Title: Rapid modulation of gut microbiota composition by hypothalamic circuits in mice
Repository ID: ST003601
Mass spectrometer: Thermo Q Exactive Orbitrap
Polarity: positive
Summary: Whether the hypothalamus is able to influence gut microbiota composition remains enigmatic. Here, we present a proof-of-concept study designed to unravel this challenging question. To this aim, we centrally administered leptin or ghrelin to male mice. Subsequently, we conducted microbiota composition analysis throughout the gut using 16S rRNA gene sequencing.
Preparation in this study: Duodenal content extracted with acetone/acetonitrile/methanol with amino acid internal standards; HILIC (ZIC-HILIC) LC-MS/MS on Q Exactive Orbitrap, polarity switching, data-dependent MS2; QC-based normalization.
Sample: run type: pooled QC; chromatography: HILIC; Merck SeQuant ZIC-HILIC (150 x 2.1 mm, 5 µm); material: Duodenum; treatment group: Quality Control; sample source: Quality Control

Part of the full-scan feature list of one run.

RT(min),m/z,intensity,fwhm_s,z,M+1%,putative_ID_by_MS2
8.11,808.5835,7.1e6,13,-,-,
8.11,384.1145,1.6e6,13,1,15,C14H18N5O8+
8.16,782.5698,6.0e7,10,1,48,
8.16,780.5533,2.0e6,13,1,49,PC 36:5; C44H78NO8P [M+H]+
8.22,786.6000,6.0e7,17,1,47,PC 36:2; C44H84NO8P [M+H]+
8.22,756.5532,3.4e6,10,1,48,PC 34:3; C42H78NO8P [M+H]+
8.28,83.0603,1.5e8,55,-,-,
8.28,758.5692,1.2e8,13,1,47,PC 34:2; C42H80NO8P [M+H]+
8.28,166.0858,3.6e7,16,-,-,Phenylalanine; C9H11NO2 [M+H]+
8.28,772.5838,1.6e6,13,1,40,C43H83NO8P+
8.33,176.1134,1.3e8,10,-,-,
8.33,120.0807,4.3e7,13,-,-,
8.33,167.0895,2.7e7,13,-,-,
8.33,104.1053,1.8e7,22,-,-,
8.33,151.0614,2.2e6,20,-,-,C6H7N4O+
8.33,166.0807,1.8e6,16,-,-,
8.38,204.1230,1.3e8,10,-,-,Acetylcarnitine; C9H17NO4 [M+H]+
8.38,215.1388,4.6e6,10,-,-,
8.38,116.1069,3.7e6,10,-,-,C6H14NO+
8.44,104.1070,1.2e9,16,1,0,
8.49,104.1097,2.2e7,13,1,14,
8.49,104.1105,1.6e7,16,-,-,
8.49,105.1040,6.7e6,13,1,5,
8.49,207.2060,5.6e6,10,-,-,
8.49,104.1116,4.2e6,16,-,-,
8.49,104.0784,3.7e6,16,1,6,
8.49,104.1126,2.8e6,16,-,-,
8.54,104.1069,1.7e9,13,1,0,
8.54,132.1018,4.9e8,10,1,5,
8.54,105.1102,9.8e7,16,1,2,
8.54,133.1051,3.2e7,13,1,6,
8.54,86.0964,1.2e7,10,-,-,
8.54,243.1827,1.8e6,13,-,-,
8.60,139.1189,1.6e8,10,-,-,
8.60,114.0661,6.1e7,10,1,4,
8.60,105.1040,4.0e6,10,1,9,
8.60,118.0862,2.5e6,32,-,-,
8.60,373.2442,1.6e6,16,-,-,
8.65,81.0448,2.0e7,19,-,-,
8.65,165.1265,2.9e6,13,-,-,
8.65,151.0613,2.8e6,32,-,-,C6H7N4O+
8.65,74.0964,1.8e6,29,-,-,
8.65,144.9821,1.8e6,32,-,-,
8.70,100.0756,1.6e6,19,-,-,
8.76,703.5746,4.4e7,10,1,42,
8.76,138.1157,8.3e6,13,-,-,
8.76,203.1389,6.6e6,13,1,8,
8.76,148.1331,2.0e6,13,-,-,
8.76,229.1545,1.5e6,19,1,11,
8.81,139.1190,1.7e8,10,-,-,
8.81,83.0604,1.1e8,29,-,-,
8.81,92.1102,4.5e6,10,-,-,
8.81,147.1208,3.6e6,16,1,6,
8.81,689.5584,3.3e6,13,1,44,
8.81,262.1646,1.9e6,13,1,15,CAR 5:0;O; C12H23NO5 [M+H]+
8.87,141.0658,8.2e6,16,-,-,
8.87,544.3396,5.6e6,10,1,32,LPC 20:4; C28H50NO7P [M+H]+
8.87,160.1331,3.5e6,13,1,10,C8H18NO2+
8.87,123.0553,2.2e6,13,1,6,
8.87,568.3397,1.8e6,10,-,-,LPC 22:6; C30H50NO7P [M+H]+
8.92,205.0971,3.9e7,10,1,12,Tryptophan; C11H12N2O2 [M+H]+
8.92,130.0863,1.0e7,19,1,7,C6H12NO2+
8.92,188.0706,9.7e6,10,-,-,
8.92,284.0986,5.2e6,10,-,-,C10H14N5O5+
8.92,100.0757,2.1e6,13,-,-,
8.92,118.0862,2.1e6,32,-,-,
8.92,237.1231,1.3e6,19,-,-,C12H17N2O3+
8.97,520.3397,1.2e7,13,1,27,LPC 18:2; C26H50NO7P [M+H]+
8.97,613.2818,4.3e6,10,1,29,
9.03,524.3710,1.8e7,13,1,29,LPC 18:0; C26H54NO7P [M+H]+
9.03,522.3555,3.3e6,16,1,27,
9.03,60.0640,1.6e6,13,-,-,
9.08,90.0914,8.4e6,16,-,-,
9.14,496.3399,1.3e8,10,1,27,
9.14,83.0604,1.1e8,29,1,0,
9.14,150.0583,7.2e7,13,1,9,Methionine; C5H11NO2S [M+H]+
9.14,494.3240,6.6e6,13,1,26,
9.14,103.0866,2.1e6,10,-,-,C4H11N2O+
9.14,233.1493,1.9e6,13,-,-,
9.14,518.3234,1.3e6,13,1,23,
9.19,156.0721,9.0e7,13,-,-,
9.19,81.0448,1.9e7,32,-,-,C4H5N2+
9.19,90.0913,6.1e6,32,-,-,
9.19,138.0486,5.8e6,13,-,-,
9.19,155.0687,4.2e6,13,-,-,
9.19,162.0760,2.7e6,13,-,-,Glutamic acid gamma methyl ester; C6H11NO4 [M+H]+
9.19,383.2285,1.6e6,13,1,17,C18H31N4O5+
9.24,144.9822,1.4e6,19,-,-,
9.24,267.1337,1.3e6,13,-,-,C13H19N2O4+
9.35,244.0927,9.4e6,10,-,-,
9.35,112.0506,4.0e6,13,-,-,
9.41,143.1179,3.2e6,13,1,8,C7H15N2O+
9.41,261.1442,1.4e6,16,1,11,C11H21N2O5+
9.46,120.1019,1.7e7,16,1,5,
9.46,137.0709,1.3e7,10,-,-,1-Methylnicotinamide; C7H9N2O [M]+
9.46,375.2233,1.3e6,10,-,-,
9.51,146.0924,4.8e7,10,-,-,4-guanidinobutanoic acid; C5H11N3O2 [M+H]+
9.51,248.1490,1.0e7,13,1,11,CAR 4:0;O; C11H21NO5 [M+H]+
9.51,189.1233,6.9e6,16,1,8,
9.51,223.1075,2.5e6,13,1,12,
9.56,161.0919,2.7e6,13,-,-,
9.56,90.0549,2.7e6,71,-,-,
9.56,133.1051,2.5e6,42,1,8,
9.56,148.0967,2.5e6,13,-,-,
9.56,145.1335,1.2e6,13,-,-,
9.62,118.0862,3.5e8,13,1,0,
9.62,124.1000,1.8e8,13,1,0,
9.62,81.0448,2.1e7,32,-,-,C4H5N2+
9.62,119.0896,2.0e7,13,1,2,
9.62,72.0808,1.7e7,13,-,-,
9.62,95.0604,8.4e6,26,-,-,C5H7N2+
9.62,123.0966,7.6e6,13,-,-,
9.62,77.0912,6.6e6,13,-,-,
9.62,100.0757,3.4e6,45,1,6,
9.67,177.1022,7.0e7,10,1,10,
9.67,132.1019,5.5e7,26,1,0,C6H14NO2+
9.67,160.0756,4.6e7,10,1,10,
9.67,139.1190,2.3e7,26,-,-,
9.67,118.0816,1.2e6,16,-,-,
9.72,260.1602,2.9e6,10,1,10,C11H22N3O4+
9.72,345.2128,1.6e6,13,1,17,
9.78,219.1338,3.9e6,16,1,8,
9.78,253.1180,2.6e6,13,-,-,C12H17N2O4+
9.78,144.9821,1.9e6,58,-,-,
9.78,147.0763,1.8e6,13,-,-,
9.78,279.1336,1.8e6,13,-,-,C14H19N2O4+
9.78,64.0160,1.6e6,67,-,-,
9.78,221.0953,1.4e6,13,-,-,C8H17N2O3S+
9.78,184.0638,1.2e6,10,-,-,C5H14NO4S+
9.83,189.1233,8.1e6,13,1,7,C8H17N2O3+
9.83,157.0971,4.1e6,13,-,-,C7H13N2O2+
9.83,142.1226,1.9e6,10,1,9,
9.89,131.0815,1.9e7,13,1,5,C5H11N2O2+
9.89,76.0757,9.3e6,10,-,-,
9.94,182.0812,1.1e8,10,1,10,Tyrosine; C9H11NO3 [M+H]+
9.94,192.1083,5.2e7,13,-,-,
9.94,81.0448,2.1e7,26,-,-,C4H5N2+
9.94,136.0757,8.6e6,10,-,-,C8H10NO+
9.94,165.0546,7.4e6,10,-,-,
9.94,191.1049,3.9e6,10,-,-,
9.94,145.0995,3.7e6,10,-,-,
9.94,100.0757,2.3e6,32,-,-,
10.05,118.0862,1.3e9,16,1,0,
10.05,83.0604,8.3e7,29,-,-,
10.05,119.0895,7.0e7,16,1,2,
10.05,235.1650,6.2e7,13,-,-,
10.05,166.0862,1.1e7,61,1,8,Phenylalanine; C9H11NO2 [M+H]+
10.05,156.0720,7.5e6,25,-,-,
10.05,176.1134,4.0e6,70,-,-,
10.05,140.0681,3.0e6,16,-,-,
10.10,138.0549,1.6e7,13,1,8,C7H8NO2+
10.10,144.1018,4.6e6,16,1,7,
10.10,131.1178,2.0e6,9,-,-,N-acetylputrescine; C6H14N2O [M+H]+
10.10,118.0931,1.6e6,16,-,-,
10.15,118.0814,3.5e6,22,-,-,
10.21,122.0843,2.5e8,13,1,0,
10.21,116.0707,1.9e8,13,1,5,
10.21,121.0810,8.8e6,13,-,-,
10.21,70.0652,5.8e6,10,-,-,
10.21,60.0559,1.7e6,13,-,-,
10.26,104.0706,9.7e6,10,-,-,
10.26,141.1134,7.4e6,64,-,-,
10.26,139.1190,5.9e6,29,-,-,
10.26,161.0920,1.5e6,13,-,-,
10.36,87.0441,3.7e6,13,-,-,
10.36,86.0600,2.1e6,13,-,-,C4H8NO+
10.36,105.0740,1.9e6,13,1,9,
10.42,79.9897,2.8e6,19,-,-,
10.42,122.0270,1.5e6,16,-,-,
10.47,95.0604,8.8e6,57,1,6,C5H7N2+
10.47,255.0973,3.4e6,10,-,-,Nicotinamide riboside; C11H15N2O5 [M]+
10.47,368.0940,2.4e6,10,-,-,
10.47,123.0553,2.1e6,16,1,6,
10.47,74.0965,1.6e6,44,-,-,
10.53,83.0604,8.3e7,26,1,5,
10.53,81.0448,2.3e7,16,1,5,C4H5N2+
10.53,162.1054,5.8e6,16,-,-,
10.53,162.1069,3.4e6,13,-,-,
10.53,162.0579,1.8e6,9,1,7,
10.53,162.1034,1.7e6,16,-,-,
10.53,162.1013,1.3e6,13,-,-,
10.58,162.1125,7.5e8,16,1,8,C7H16NO3+
10.58,163.1097,2.7e6,13,1,6,
10.58,127.1229,1.3e6,13,1,8,
10.63,64.0160,5.3e6,25,1,3,
10.63,139.1191,5.2e6,45,-,-,
10.63,105.0423,3.6e6,25,1,6,
10.63,246.1445,1.3e6,13,-,-,C10H20N3O4+
10.63,219.1337,1.2e6,13,-,-,
10.68,62.0603,5.7e6,9,-,-,
10.68,150.0584,2.5e6,57,-,-,Methionine; C5H11NO2S [M+H]+
10.74,81.0448,2.1e7,26,-,-,C4H5N2+
10.74,95.0604,8.3e6,23,-,-,C5H7N2+
10.74,117.0659,6.1e6,13,-,-,
10.74,187.1077,5.7e6,13,-,-,
10.74,84.9112,4.9e6,16,-,-,
10.79,79.9896,1.1e7,16,-,-,
10.79,125.9378,6.7e6,13,-,-,
10.79,90.0913,4.9e6,54,-,-,
10.79,86.9086,3.2e6,13,-,-,
10.79,127.9352,2.7e6,13,-,-,
10.79,137.0458,1.6e6,70,-,-,
10.84,83.0604,6.3e7,13,-,-,
10.90,79.9898,1.3e8,13,1,3,
10.90,122.9245,1.7e7,13,-,-,
10.90,206.8858,4.4e6,13,-,-,
10.90,124.9227,2.6e6,13,-,-,
10.95,126.0220,1.3e8,10,-,-,
10.95,79.9897,1.1e8,16,1,3,
10.95,143.0485,2.3e7,10,-,-,
10.95,163.9777,2.1e7,13,-,-,
10.95,201.9336,9.9e6,13,-,-,
10.95,128.0177,5.8e6,10,-,-,
10.95,285.8947,1.4e6,10,-,-,
11.00,104.0706,3.3e6,10,-,-,
11.00,141.1134,2.3e6,32,-,-,
11.00,74.0601,1.9e6,16,-,-,
11.00,146.0812,1.6e6,26,-,-,C6H12NO3+
11.11,229.1545,2.0e6,29,1,12,C11H21N2O3+
11.11,132.0657,1.9e6,13,-,-,
11.16,90.0550,2.6e8,13,1,0,
11.16,91.0583,8.8e6,13,1,13,
11.16,95.0604,8.2e6,25,-,-,C5H7N2+
11.22,120.0656,5.0e7,13,1,4,C4H10NO3+
11.22,125.0760,3.6e7,13,-,-,
11.22,94.0620,2.8e7,13,-,-,
11.22,81.0448,2.2e7,16,1,5,C4H5N2+
11.22,132.1017,9.5e6,32,-,-,C6H14NO2+
11.22,118.0862,5.9e6,48,-,-,
11.22,131.0816,3.0e6,13,-,-,
11.22,170.0325,2.0e6,13,-,-,
11.22,90.0521,1.8e6,10,-,-,
11.22,90.0573,1.5e6,19,-,-,
11.22,124.0726,1.5e6,13,-,-,
11.22,124.1001,1.4e6,58,-,-,
11.27,132.0768,8.2e8,13,1,0,
11.27,263.1460,4.4e7,13,1,8,C8H19N6O4+
11.27,133.0800,3.6e7,13,1,1,
11.27,133.0738,9.2e6,13,-,-,
11.32,154.0586,6.4e6,19,1,4,
11.32,132.0820,4.7e6,16,-,-,
11.32,132.0713,4.0e6,16,-,-,
11.32,132.0367,1.7e6,13,-,-,
11.37,64.0160,6.7e6,13,-,-,
11.43,81.0448,2.0e7,61,-,-,C4H5N2+
11.43,110.0271,5.7e6,10,1,2,
11.43,105.0423,5.2e6,13,-,-,C4H6N2Na+
11.43,161.0920,2.3e6,13,1,7,C6H13N2O3+
11.43,136.0480,1.3e6,25,-,-,
11.48,83.0604,6.2e7,16,-,-,
11.54,130.0499,3.8e6,13,1,5,
11.54,149.0638,2.9e6,13,1,13,
11.59,308.0908,2.4e7,10,1,10,
11.59,64.0160,6.2e6,16,-,-,
11.59,330.0726,2.3e6,16,1,10,
11.64,95.0604,8.0e6,32,-,-,C5H7N2+
11.64,348.0700,1.6e6,13,1,9,adenosine 5'-monophosphate; C10H14N5O7P [M+H]+
11.64,265.1115,1.3e6,22,1,11,Thiamine; C12H17N4OS [M]+
11.70,64.0159,2.0e7,10,1,8,
11.70,105.0423,1.8e7,10,-,-,
11.70,90.0914,4.3e6,16,-,-,
11.70,90.9763,3.9e6,13,1,10,
11.70,100.0757,1.4e6,22,-,-,
11.80,64.0160,8.0e7,19,1,2,
11.80,158.9641,3.6e7,13,1,2,
11.80,90.9767,3.5e7,10,1,1,
11.80,226.9514,2.9e7,13,1,3,
11.80,132.0032,1.1e7,13,1,3,
11.80,294.9387,1.0e7,13,1,5,
11.80,362.9260,6.1e6,13,-,-,
11.80,430.9135,3.5e6,13,-,-,
11.80,76.0393,3.5e6,10,-,-,
11.80,106.0457,3.2e6,13,-,-,
11.80,498.9010,2.0e6,13,-,-,
11.80,172.9797,1.2e6,13,-,-,
11.86,83.0604,5.9e7,16,-,-,
11.86,64.0160,5.3e7,16,1,3,
11.86,147.0764,7.1e6,13,-,-,C5H10N2O3 [M+H]+
11.86,120.0032,3.5e6,13,-,-,
11.86,191.0402,2.5e6,10,-,-,
11.91,76.0394,3.4e7,16,1,3,
12.02,83.0604,5.3e7,16,-,-,
12.02,133.0608,9.4e6,10,1,4,
12.02,177.0246,1.3e6,10,-,-,
12.07,106.0499,1.2e7,13,1,3,
12.07,95.0604,7.9e6,13,-,-,C5H7N2+
12.07,110.0570,7.4e6,13,-,-,
12.07,79.0431,2.4e6,16,-,-,
12.07,100.0757,1.4e6,16,-,-,
12.07,141.1134,1.3e6,16,-,-,
12.13,83.0604,6.0e7,48,-,-,
12.13,114.0663,4.1e7,229,1,5,C4H8N3O+
12.13,64.0160,6.4e6,19,-,-,
12.13,90.0914,4.4e6,45,-,-,
12.13,151.0615,3.4e6,39,-,-,C6H7N4O+
12.13,134.0448,3.1e6,13,1,5,C4H7NO4 [M+H]+
12.13,139.0552,2.5e6,13,-,-,
12.13,139.1191,1.7e6,29,-,-,
12.23,136.0482,1.5e6,64,1,5,
12.29,90.0550,7.1e6,22,-,-,
12.55,95.0604,6.8e6,16,-,-,C5H7N2+
12.60,81.0448,1.9e7,87,-,-,
12.60,176.1030,6.9e6,13,1,6,Citrulline; C6H13N3O3 [M+H]+
12.60,198.0850,2.8e6,13,-,-,
12.60,159.0765,1.4e6,13,-,-,C6H11N2O3+
12.60,74.0965,1.3e6,42,-,-,
12.66,90.0550,9.5e6,23,-,-,
12.66,132.1019,6.3e6,61,-,-,
12.77,216.0632,1.2e7,13,1,5,
12.77,238.0450,1.5e6,13,-,-,
12.88,95.0604,7.2e6,39,-,-,C5H7N2+
12.88,100.0757,1.8e6,58,-,-,
12.93,74.0965,1.4e6,87,-,-,
12.98,303.1449,1.5e6,13,1,16,
12.98,144.9822,1.5e6,42,-,-,
13.09,90.0914,4.4e6,42,-,-,
13.15,151.0615,4.0e6,45,-,-,C6H7N4O+
13.15,137.0458,1.7e6,90,-,-,
13.20,64.0160,2.8e6,29,-,-,
13.25,139.1191,1.5e6,55,-,-,
13.25,104.0706,1.5e6,81,1,4,C4H10NO2+
13.25,74.0601,1.5e6,19,1,4,
13.31,269.1606,2.6e6,13,1,12,
13.47,258.0959,2.5e6,16,-,-,
13.52,258.1100,3.3e8,16,1,9,
13.52,83.0604,8.6e7,23,1,5,
13.52,515.2127,2.2e7,10,1,17,C16H41N2O12P2+
13.52,280.0916,1.4e7,16,1,8,
13.52,537.1945,4.6e6,13,1,18,C16H40N2NaO12P2+
13.52,296.0654,1.5e6,16,1,8,C8H20NO6P [M+K]+
13.63,132.1019,4.8e6,26,-,-,
13.63,151.0614,2.8e6,26,-,-,C6H7N4O+
13.68,90.0913,4.4e6,55,-,-,
13.74,100.0756,1.8e6,19,-,-,
13.74,144.9821,1.4e6,26,-,-,
13.79,81.0448,1.7e7,87,-,-,C4H5N2+
13.84,64.0160,3.0e6,39,-,-,
13.84,105.0423,2.7e6,48,-,-,C4H6N2Na+
14.00,100.0757,1.9e6,29,-,-,
14.11,76.0393,1.6e6,45,1,2,
14.11,139.1190,1.2e6,116,-,-,
14.16,132.1019,5.4e6,29,-,-,C6H14NO2+
14.22,137.0458,1.5e6,13,-,-,
14.33,95.0604,6.2e6,26,-,-,C5H7N2+
14.33,116.0707,1.4e6,36,-,-,
14.38,83.0604,5.1e7,19,1,5,
14.38,118.0862,2.7e6,103,-,-,C5H12NO2+
14.38,137.0458,1.4e6,13,-,-,
14.38,144.9821,1.4e6,26,-,-,
14.43,116.0706,3.6e6,26,-,-,
14.43,76.0394,2.0e6,19,-,-,
14.43,150.0583,1.3e6,32,-,-,Methionine; C5H11NO2S [M+H]+
14.43,115.0695,1.3e6,110,-,-,
14.43,104.0706,1.2e6,64,-,-,
14.49,90.0550,7.0e6,42,-,-,
14.65,137.0458,1.5e6,13,-,-,
14.70,184.0734,7.0e7,19,1,5,C5H15NO4P+
14.70,367.1390,9.4e6,16,1,9,
14.70,206.0552,3.0e6,23,1,5,
14.81,83.0604,5.9e7,32,1,5,
14.86,100.0757,1.9e6,103,-,-,
14.86,255.1449,1.4e6,16,-,-,
14.97,203.1502,1.8e6,10,1,8,C8H18N4O2 [M+H]+
15.08,144.9821,1.6e6,77,-,-,
15.08,74.0965,1.5e6,68,-,-,
15.24,83.0604,5.1e7,19,-,-,
15.35,90.0914,4.5e6,39,-,-,
15.56,83.0604,5.0e7,26,1,5,
15.56,74.0965,1.5e6,39,-,-,
15.62,81.0448,1.5e7,42,-,-,C4H5N2+
15.83,83.0604,4.4e7,19,-,-,
15.94,90.0913,4.2e6,36,-,-,
15.99,151.0614,3.1e6,309,-,-,C6H7N4O+
15.99,137.0458,1.5e6,84,-,-,
16.10,81.0448,1.5e7,26,-,-,
16.15,165.0880,3.4e7,13,-,-,
16.15,156.0768,2.0e7,13,1,7,histidine; C6H9N3O2 [M+H]+
16.15,118.0791,2.7e6,13,-,-,
16.15,187.0699,1.5e6,16,-,-,
16.15,164.0847,1.4e6,13,-,-,
16.42,137.0458,1.5e6,23,-,-,
16.48,90.0550,4.1e6,51,-,-,
16.48,166.0862,2.1e6,161,1,10,Phenylalanine; C9H11NO2 [M+H]+
16.48,122.0844,1.3e6,19,-,-,
16.53,83.0604,6.1e7,55,1,0,
16.53,185.1272,3.1e7,13,-,-,
16.53,175.1190,2.3e7,13,1,7,Arginine; C6H14N4O2 [M+H]+
16.53,84.0637,2.9e6,87,-,-,
16.53,64.0160,2.9e6,90,1,3,
16.53,184.1238,1.2e6,13,-,-,
16.85,81.0449,9.9e6,13,-,-,
16.96,155.1269,1.8e7,13,-,-,
16.96,147.1128,1.2e7,13,1,6,
16.96,130.0863,2.3e6,23,1,6,C6H12NO2+
16.96,137.1034,2.1e6,13,-,-,
17.07,95.0604,5.0e6,64,-,-,C5H7N2+
17.12,90.0550,5.1e6,55,-,-,
17.12,105.0423,2.8e6,145,-,-,C4H6N2Na+
17.17,83.0604,4.7e7,45,-,-,
17.28,81.0448,1.4e7,29,-,-,
